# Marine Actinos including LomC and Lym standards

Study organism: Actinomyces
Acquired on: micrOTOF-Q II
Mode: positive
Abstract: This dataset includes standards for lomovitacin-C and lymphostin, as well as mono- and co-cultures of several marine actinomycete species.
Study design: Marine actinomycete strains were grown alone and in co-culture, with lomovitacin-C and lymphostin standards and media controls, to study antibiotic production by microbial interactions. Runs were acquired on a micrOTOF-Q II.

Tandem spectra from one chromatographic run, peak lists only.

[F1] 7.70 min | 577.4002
M/Z	577.3987	575.4109	121.0657	164.1049	177.0930	124.0701	429.3357	131.0545	322.2116	220.1283	349.1606	471.3607	207.1051	307.1749	470.3181	103.0558	308.2795	309.2853	223.1216	163.0771	456.3323	266.2280	573.4431	107.0505	283.1484	209.1120	293.1346	167.1161	232.0969
I	999	322	262	193	124	106	87	85	85	75	73	70	68	66	66	65	65	65	63	58	58	56	55	51	51	49	44	43	43

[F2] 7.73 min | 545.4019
M/Z	177.0893	207.1009	543.4160	253.1414	283.1526	329.1949	178.0912	542.3481	437.3273	208.1021	330.1917	193.1173	223.1272	284.1520	121.0632	191.1074	254.1420
I	999	346	183	174	169	138	92	86	51	45	41	39	39	38	30	22	22

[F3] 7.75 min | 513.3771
M/Z	511.3925	510.3828	177.0898	121.0653	277.0973	259.1049	283.2687	256.2547	107.0846	238.2551	509.3658	225.1318	391.3317	392.3453	164.0958	475.3149	258.2658	105.0633	163.0782	91.0461	98.9788	208.0979	308.2902	162.1041	178.0596	219.0906	209.1282	239.1319	137.0596	371.2439	263.1167	276.1151	311.2881	342.1941	166.0811
I	999	292	276	227	185	170	147	130	116	107	99	97	95	95	90	90	88	84	76	72	67	65	65	63	63	61	59	59	57	57	55	55	55	55	53

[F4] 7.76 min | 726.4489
M/Z	133.1039	119.0852	157.1011	158.1099	209.1301	173.1310	145.0985	105.0688	143.0833	97.0290	197.1343	171.1172	169.0972	142.0771	211.1478	265.2026	233.1308	251.1778	183.1167	223.1401	127.0399	156.0944	195.1164	159.1097	221.1364	263.1828	235.1478	275.1747	210.1434	277.2026	199.1508	237.1594	236.1500	299.1728	248.1588	287.1759
I	999	720	713	622	590	522	509	503	463	400	355	351	344	323	313	307	294	292	290	288	258	254	252	248	244	238	232	232	219	206	196	194	190	188	186	184

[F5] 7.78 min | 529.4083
M/Z	163.0733	177.0889	421.3269	207.1006	391.3195	239.1256	209.1173	283.1534	422.3311	164.0740	179.1050	178.0930	467.3723	392.3251	240.1293	527.3704
I	999	388	258	148	134	120	87	80	76	72	68	43	38	37	21	21

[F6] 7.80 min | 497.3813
M/Z	186.0865	232.0966	494.3130	495.5505	493.3213	214.0955	151.0700	155.1235	177.0865	339.2366	497.3823	313.2633	136.0654	137.0563	163.0740	494.5704	495.3348	347.2790	458.3454	281.2534	362.3513	307.2810	96.0894
I	999	680	672	431	405	396	370	327	327	327	310	301	284	276	276	276	276	267	250	241	241	233	224

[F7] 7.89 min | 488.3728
M/Z	151.0749	164.1074	207.1029	224.1299	485.3544	484.3475	486.3878	136.0577	225.1247	152.0783	147.0835	300.2710	429.3348	165.1140	124.0844	209.1344	188.1083	237.1545	179.1162	116.0570	153.0782	431.3379	223.1476	347.2753	208.1070	439.3378	148.0842	445.3546
I	999	810	452	416	294	134	131	124	122	103	102	102	93	83	74	68	62	60	48	47	47	47	42	42	39	39	38	36

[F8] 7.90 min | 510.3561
M/Z	510.3568	507.3671	508.3734	256.2627	310.3050	508.5384	254.2520	224.1175	207.1063	283.2677	313.2640	381.3314	217.1968	163.0773	281.3295	467.3257	339.1375	121.0582	311.3069	473.2941	257.1079	370.3220
I	999	494	237	132	106	89	71	65	60	52	49	49	47	45	44	41	36	35	35	35	31	31

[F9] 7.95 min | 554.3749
M/Z	551.3738	554.3775	552.3737	550.3656	124.0793	121.0592	359.2844	552.0229	110.0578	122.0608	239.1349	125.0877	538.4106	447.3147	537.4089	549.3716	360.2798	242.1574	413.2591	311.2679	269.1332	164.0981	277.1126	314.2866	353.3071	488.4858	276.0978	358.2777	431.3907	512.3593	137.0472	221.1165	551.6240	314.2019	241.1654	507.4093
I	999	581	550	490	290	256	167	140	106	89	86	83	83	79	76	74	73	71	71	70	66	63	61	60	59	59	56	54	54	54	49	49	47	46	43	41

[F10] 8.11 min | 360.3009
M/Z	124.0764	96.0408	177.0960	137.0623
I	999	187	52	50

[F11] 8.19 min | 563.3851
M/Z	563.3881	372.2930	121.0651	373.2950	259.1102	442.3197	246.1009	441.3133	245.0953	260.1132	443.3220	374.2992	122.0674	162.0556	164.0721	399.2619	178.0860	371.2352	190.0868	385.2483	357.2193	301.1564
I	999	550	310	140	131	97	71	58	43	24	24	18	18	17	16	14	13	13	12	12	12	12

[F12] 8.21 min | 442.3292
M/Z	315.1515	164.1039	316.1616	440.3410	439.3511	177.0973	439.4954	121.1063	413.2111	145.0882	165.1009	429.3351	254.1080	403.3000	147.0748
I	999	554	333	279	225	211	193	166	166	149	149	135	130	126	117
